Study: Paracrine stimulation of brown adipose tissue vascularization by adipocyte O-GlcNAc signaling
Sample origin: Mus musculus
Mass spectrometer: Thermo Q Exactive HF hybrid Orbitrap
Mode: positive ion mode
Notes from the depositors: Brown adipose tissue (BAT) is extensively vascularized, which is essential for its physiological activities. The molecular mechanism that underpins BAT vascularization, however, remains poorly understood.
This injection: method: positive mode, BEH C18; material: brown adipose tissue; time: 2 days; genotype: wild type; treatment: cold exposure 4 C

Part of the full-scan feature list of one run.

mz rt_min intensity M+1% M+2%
374.9735 0.60 5.5e5 - -
108.9489 0.60 4.8e5 - -
616.8084 0.60 4.7e5 - -
578.9363 0.60 4.5e5 - -
444.7944 0.60 4.3e5 - -
902.7349 0.60 4.3e5 - -
352.1246 0.60 4.3e5 - -
648.7569 0.60 4.2e5 - -
730.7203 0.60 3.7e5 - -
662.7331 0.60 3.7e5 - -
284.0021 0.60 3.6e5 - -
594.7457 0.60 3.6e5 - -
253.0290 0.60 3.4e5 - -
235.0570 0.61 3.7e6 7 6
251.0309 0.61 2.5e6 - -
197.1013 0.61 2.5e6 8 -
84.9114 0.61 1.6e6 - -
162.1229 0.61 1.1e6 - -
371.0317 0.61 5.7e5 - -
798.7072 0.61 5.4e5 - -
526.7583 0.61 5.2e5 - -
303.0442 0.61 4.7e5 - -
319.0182 0.61 4.5e5 - -
580.7693 0.61 4.4e5 - -
229.1549 0.61 3.5e5 - -
299.9760 0.61 3.3e5 - -
123.5944 0.62 3.9e6 12 -
124.0962 0.62 4.8e5 - -
296.0660 0.63 5.1e6 - -
222.0294 0.63 3.7e6 - -
155.0429 0.63 3.3e6 - -
122.0713 0.63 2.0e6 - -
128.0320 0.63 1.6e6 - -
295.0005 0.63 1.6e6 - -
110.0715 0.63 1.3e6 - -
158.0927 0.63 3.5e5 - -
280.0921 0.64 4.3e6 - -
206.0556 0.64 3.9e6 - -
137.0712 0.64 3.5e6 - -
201.0543 0.64 2.7e6 - -
165.9760 0.64 2.2e6 - -
238.0453 0.64 1.3e6 - -
345.0782 0.64 1.3e6 - -
189.1349 0.64 1.2e6 - -
173.0430 0.64 1.2e6 - -
171.0170 0.64 1.2e6 - -
165.9738 0.64 1.2e6 - -
144.0480 0.64 1.2e6 - -
103.0392 0.64 1.1e6 - -
310.1133 0.64 1.1e6 - -
138.5998 0.64 1.1e6 - -
161.5429 0.64 1.1e6 - -
133.5614 0.64 1.0e6 - -
331.0700 0.64 8.2e5 - -
142.0477 0.64 7.4e5 - -
261.1194 0.64 7.3e5 - -
328.0673 0.64 5.8e5 - -
149.0036 0.64 4.8e5 - -
451.9632 0.64 4.5e5 - -
429.9710 0.64 4.1e5 - -
272.0894 0.65 5.0e6 - -
156.0424 0.65 5.0e6 - -
216.0634 0.65 4.8e6 11 -
231.0647 0.65 4.5e6 - -
323.2177 0.65 4.0e6 - -
773.0773 0.65 3.7e6 - -
539.0230 0.65 3.4e6 - -
414.0074 0.65 3.2e6 - -
276.1078 0.65 2.9e6 - -
501.0668 0.65 2.7e6 - -
160.0973 0.65 2.5e6 - -
132.0657 0.65 2.4e6 - -
626.0810 0.65 2.0e6 - -
465.0994 0.65 1.5e6 - -
76.0758 0.65 1.3e6 - -
389.1322 0.65 1.1e6 - -
161.5449 0.65 1.1e6 - -
525.0445 0.65 1.1e6 - -
101.0711 0.65 1.1e6 - -
162.6833 0.65 9.8e5 - -
751.0951 0.65 9.7e5 - -
541.0189 0.65 9.1e5 - -
481.0945 0.65 8.9e5 - -
522.1214 0.65 8.7e5 - -
147.0735 0.65 8.1e5 - -
142.0267 0.65 8.0e5 - -
789.0510 0.65 7.6e5 - -
108.0116 0.65 6.9e5 - -
263.0739 0.65 6.7e5 - -
288.9926 0.65 6.6e5 - -
162.6813 0.65 6.2e5 - -
161.5468 0.65 6.2e5 - -
416.0038 0.65 5.9e5 - -
204.0982 0.65 5.6e5 - -
428.9631 0.65 5.5e5 - -
503.0624 0.65 5.3e5 - -
198.0529 0.65 3.2e5 - -
114.0664 0.66 5.2e6 - -
245.0803 0.66 4.0e6 - -
376.0513 0.66 2.5e6 - -
110.0272 0.66 2.4e6 - -
273.0751 0.66 2.2e6 - -
495.1103 0.66 1.2e6 - -
170.0426 0.66 9.9e5 - -
773.1336 0.66 7.7e5 - -
303.9482 0.66 7.4e5 - -
234.1087 0.66 5.0e5 - -
127.0192 0.66 3.6e5 - -
192.1233 0.66 4.8e6 - -
166.0535 0.66 3.2e6 - -
263.1966 0.66 2.0e6 - -
523.1055 0.66 1.9e6 - -
177.0873 0.66 1.5e6 - -
509.0897 0.66 1.4e6 - -
127.0215 0.66 6.4e5 - -
259.0596 0.67 4.9e6 - -
88.0395 0.67 3.2e6 - -
219.1706 0.67 1.8e6 - -
489.1154 0.67 1.6e6 - -
123.0534 0.67 1.1e6 - -
634.1039 0.67 8.1e5 - -
156.0269 0.67 7.5e5 - -
258.0644 0.67 7.4e5 - -
186.0546 0.67 6.8e5 - -
447.0681 0.67 5.1e5 - -
191.0666 0.67 4.9e5 - -
141.9994 0.67 4.4e5 - -
427.0956 0.68 2.7e6 17 -
104.0708 0.68 2.0e6 - -
154.0590 0.68 1.9e6 - -
170.0329 0.68 1.9e6 - -
191.1030 0.68 1.8e6 - -
205.0822 0.68 1.8e6 - -
138.0535 0.68 8.5e5 - -
74.0238 0.68 8.3e5 - -
276.1191 0.68 7.7e5 - -
221.1134 0.68 7.3e5 - -
245.0612 0.68 6.1e5 - -
171.1131 0.68 5.0e5 - -
159.0516 0.68 4.8e5 - -
75.0442 0.69 5.3e6 - -
193.0685 0.69 4.2e6 - -
173.0924 0.69 3.9e6 - -
229.0883 0.69 3.7e6 20 -
203.1395 0.69 3.6e6 - -
214.0516 0.69 3.6e6 15 -
70.0653 0.69 3.5e6 - -
175.1081 0.69 3.5e6 - -
321.2021 0.69 3.2e6 - -
176.1397 0.69 3.0e6 - -
144.1022 0.69 2.6e6 - -
187.1080 0.69 2.5e6 - -
385.1292 0.69 2.3e6 - -
144.0658 0.69 1.8e6 - -
170.0656 0.69 1.4e6 - -
158.1179 0.69 1.4e6 - -
131.0108 0.69 1.4e6 - -
205.1008 0.69 1.2e6 - -
146.0815 0.69 1.2e6 - -
186.1063 0.69 1.1e6 - -
148.0971 0.69 1.1e6 - -
233.1498 0.69 1.1e6 - -
254.0695 0.69 1.0e6 - -
226.1053 0.69 9.9e5 - -
292.1756 0.69 9.4e5 - -
284.0990 0.69 9.4e5 - -
219.0979 0.69 9.3e5 - -
400.1578 0.69 8.9e5 - -
449.0744 0.69 8.8e5 - -
355.1105 0.69 8.4e5 - -
260.1243 0.69 7.8e5 - -
188.1159 0.69 7.7e5 - -
241.0856 0.69 6.7e5 - -
282.1197 0.69 6.5e5 - -
242.0791 0.69 6.4e5 - -
215.0495 0.69 5.7e5 - -
252.1091 0.69 5.5e5 - -
126.0248 0.69 5.2e5 - -
222.0975 0.69 5.1e5 - -
114.0552 0.69 5.1e5 - -
189.9926 0.69 4.9e5 - -
80.0496 0.69 4.9e5 - -
194.0485 0.69 4.2e5 - -
288.1192 0.69 4.1e5 - -
109.0286 0.69 3.9e5 - -
324.0592 0.70 4.3e6 12 -
212.0591 0.70 4.2e6 - -
169.0359 0.70 4.2e6 - -
167.1182 0.70 2.3e6 - -
138.0431 0.70 1.9e6 - -
268.1042 0.70 1.8e6 - -
213.1237 0.70 1.6e6 - -
189.1237 0.70 1.5e6 - -
85.0286 0.70 1.1e6 - -
206.1389 0.70 1.1e6 - -
194.1180 0.70 9.8e5 - -
233.1136 0.70 8.0e5 - -
234.0409 0.70 7.3e5 - -
116.0683 0.70 7.2e5 - -
250.0148 0.70 6.4e5 - -
219.1341 0.70 6.3e5 - -
246.1451 0.70 6.1e5 - -
280.1393 0.70 5.5e5 - -
276.1444 0.70 5.4e5 - -
239.1029 0.70 5.0e5 - -
192.0870 0.70 4.9e5 - -
221.0594 0.70 4.9e5 - -
247.1291 0.70 4.4e5 - -
118.0753 0.70 4.4e5 - -
195.1236 0.70 4.4e5 - -
365.2283 0.70 4.3e5 - -
236.0184 0.70 4.2e5 - -
270.1450 0.70 4.1e5 - -
405.1270 0.70 3.9e5 - -
306.1297 0.70 3.9e5 - -
152.0379 0.70 3.8e5 - -
370.0917 0.70 3.7e5 - -
123.0516 0.70 3.6e5 - -
119.0354 0.70 3.5e5 - -
247.0427 0.70 3.2e5 - -
243.1012 0.71 4.5e6 - -
307.1225 0.71 2.2e6 - -
307.0441 0.71 1.8e6 - -
241.1549 0.71 9.6e5 - -
254.1250 0.71 9.6e5 - -
291.0701 0.71 9.2e5 - -
229.1549 0.71 9.1e5 - -
177.9927 0.71 7.4e5 - -
199.0466 0.71 6.1e5 - -
267.0590 0.71 5.7e5 - -
179.1288 0.71 4.4e5 - -
537.1701 0.71 3.8e5 - -
415.1577 0.71 3.8e5 - -
270.9809 0.72 2.6e6 - -
260.1970 0.72 7.3e5 - -
122.0967 0.72 4.5e5 - -
310.1763 0.72 4.0e5 - -
118.0944 0.72 4.0e5 - -
260.1606 0.72 3.4e5 - -
450.1626 0.72 3.4e5 - -
193.1319 0.72 3.4e5 - -
208.1336 0.72 3.4e5 - -
123.0445 0.73 3.2e6 8 -
307.0960 0.73 2.3e6 - -
119.0494 0.73 1.7e6 - -
147.0444 0.73 1.7e6 18 -
318.1198 0.73 1.6e6 - -
235.1655 0.73 1.2e6 - -
91.0544 0.73 7.6e5 - -
278.0555 0.73 7.5e5 - -
136.4983 0.73 6.8e5 - -
335.2178 0.73 6.1e5 - -
256.0164 0.73 5.0e5 - -
95.0493 0.73 4.5e5 - -
242.0276 0.73 4.3e5 - -
141.0718 0.73 4.2e5 - -
221.0958 0.73 4.1e5 - -
191.9719 0.73 2.5e6 - -
271.9887 0.73 1.1e6 - -
257.1474 0.73 7.4e5 - -
222.0546 0.73 6.3e5 - -
128.5120 0.73 6.0e5 - -
395.9957 0.73 5.9e5 - -
275.0732 0.73 5.2e5 - -
137.5173 0.73 4.9e5 - -
151.0582 0.73 4.6e5 - -
286.0970 0.73 4.1e5 - -
156.0424 0.74 5.1e6 5 7
104.0531 0.74 3.5e6 6 -
134.0354 0.74 8.1e5 - -
135.0278 0.74 7.7e5 - -
161.0298 0.74 7.3e5 - -
174.5358 0.74 6.3e5 - -
326.0296 0.74 4.7e5 - -
273.9892 0.74 4.3e5 - -
154.0380 0.74 3.9e5 - -
112.0283 0.75 2.1e6 - -
239.0215 0.75 1.7e6 - -
209.0604 0.75 1.2e6 - -
120.0145 0.75 7.7e5 - -
241.0220 0.75 4.3e5 - -
196.9756 0.75 4.3e5 - -
121.0147 0.75 3.9e5 - -
269.0547 0.75 3.6e5 - -
182.5220 0.75 3.5e5 - -
192.9798 0.76 3.2e6 - -
184.0948 0.76 1.1e6 - -
194.9802 0.76 1.1e6 - -
177.0073 0.76 9.8e5 - -
163.0184 0.76 5.1e5 - -
95.5232 0.76 4.7e5 - -
145.9664 0.76 4.6e5 - -
200.0688 0.76 4.6e5 - -
115.9558 0.76 3.3e5 - -
175.0020 0.77 2.9e6 - -
159.0281 0.77 2.1e6 - -
295.0663 0.77 5.0e5 - -
128.9510 0.80 1.9e6 - -
364.0642 0.80 6.5e5 - -
125.0391 0.80 4.8e5 - -
141.9589 0.80 5.4e6 3 -
326.1082 0.80 3.3e6 14 3
290.0871 0.80 1.1e6 13 -
210.9599 0.80 9.7e5 - -
97.9689 0.80 9.6e5 - -
348.0902 0.80 9.0e5 12 -
308.0977 0.80 8.5e5 12 -
186.9813 0.80 4.6e5 - -
98.9615 0.80 3.8e5 - -
182.9855 0.81 1.5e6 - -
184.9859 0.81 1.2e6 - -
96.9611 0.81 1.1e6 - -
170.9819 0.81 7.2e5 - -
140.9619 0.81 4.2e5 - -
145.9547 0.81 3.7e5 - -
158.9980 0.81 3.5e5 - -
110.0089 0.81 3.4e5 - -
274.0687 0.82 4.3e5 - -
139.9635 0.82 3.5e5 - -
178.0712 0.83 1.1e6 7 -
260.0530 0.83 5.8e5 - -
128.9509 0.84 2.3e6 3 -
310.1132 0.84 9.3e5 11 -
141.9588 0.85 5.0e6 - -
113.9639 0.85 2.2e6 3 -
114.9717 0.85 1.4e6 - -
142.9666 0.85 1.0e6 - -
159.9694 0.85 1.0e6 - -
149.9613 0.85 6.9e5 - -
190.9878 0.85 6.1e5 - -
116.9721 0.85 5.3e5 - -
241.0490 0.85 3.4e5 - -
98.9842 0.86 3.6e6 - -
160.1334 0.86 3.5e6 8 -
163.9768 0.86 1.5e6 - -
126.9717 0.86 1.1e6 - -
84.9598 0.86 9.4e5 - -
143.9592 0.86 8.5e5 - -
158.9616 0.86 5.7e5 - -
131.9506 0.86 4.6e5 - -
335.0737 0.87 8.8e5 9 -
248.1130 0.87 7.3e5 10 -
255.0646 0.87 6.9e5 - -
193.9304 0.88 9.7e5 - -
224.9486 0.88 9.0e5 - -
277.1030 0.88 5.4e5 - -
238.9277 0.88 4.2e5 - -
136.9313 0.88 3.6e5 - -
312.0860 0.88 3.6e5 - -
238.0381 0.88 3.5e5 - -
274.0922 0.88 3.2e5 - -
233.9459 0.89 8.2e5 - -
275.0527 0.90 5.2e6 7 -
157.0110 0.90 3.0e6 4 -
198.0434 0.90 1.7e6 - -
321.9618 0.90 4.3e5 - -
219.0978 0.90 3.8e5 - -
286.9249 0.90 3.6e5 - -
368.0411 0.91 2.6e6 11 4
298.9929 0.91 1.2e6 9 -
303.0476 0.91 8.5e5 - -
383.8941 0.91 6.6e5 - -
285.9172 0.91 5.4e5 - -
481.8716 0.91 4.8e5 - -
535.0834 0.91 3.8e5 - -
291.9070 0.91 3.3e5 - -
225.0161 0.92 5.1e6 8 -
127.0392 0.92 4.8e6 6 -
192.0870 0.92 3.1e6 7 -
521.0677 0.92 2.9e6 12 6
283.0190 0.92 2.5e6 8 -
273.0371 0.92 2.3e6 7 -
219.0056 0.92 2.1e6 8 -
237.0161 0.92 1.9e6 8 -
445.8267 0.92 1.9e6 45 -
89.0235 0.92 1.7e6 - -
338.0305 0.92 1.3e6 - -
120.9664 0.92 1.1e6 - -
359.0139 0.92 1.0e6 - -
503.0571 0.92 9.3e5 16 -
233.0059 0.92 6.8e5 - -
543.8046 0.92 6.1e5 - -
140.9949 0.92 5.9e5 - -
99.9884 0.92 5.6e5 - -
135.0290 0.92 5.1e5 - -
416.8732 0.92 4.9e5 - -
533.0679 0.92 4.5e5 - -
430.8620 0.92 4.3e5 - -
341.0034 0.92 4.0e5 - -
233.0423 0.92 3.8e5 - -
247.0579 0.92 2.5e6 7 -
326.1082 0.92 1.5e6 - -
509.9032 0.92 7.6e5 47 -
378.1160 0.92 7.3e5 - -
641.7807 0.92 7.2e5 - -
348.8572 0.92 6.6e5 - -
116.9949 0.92 5.6e5 - -
191.0318 0.92 5.5e5 - -
204.0870 0.92 4.6e5 - -
145.0498 0.93 8.7e5 - -
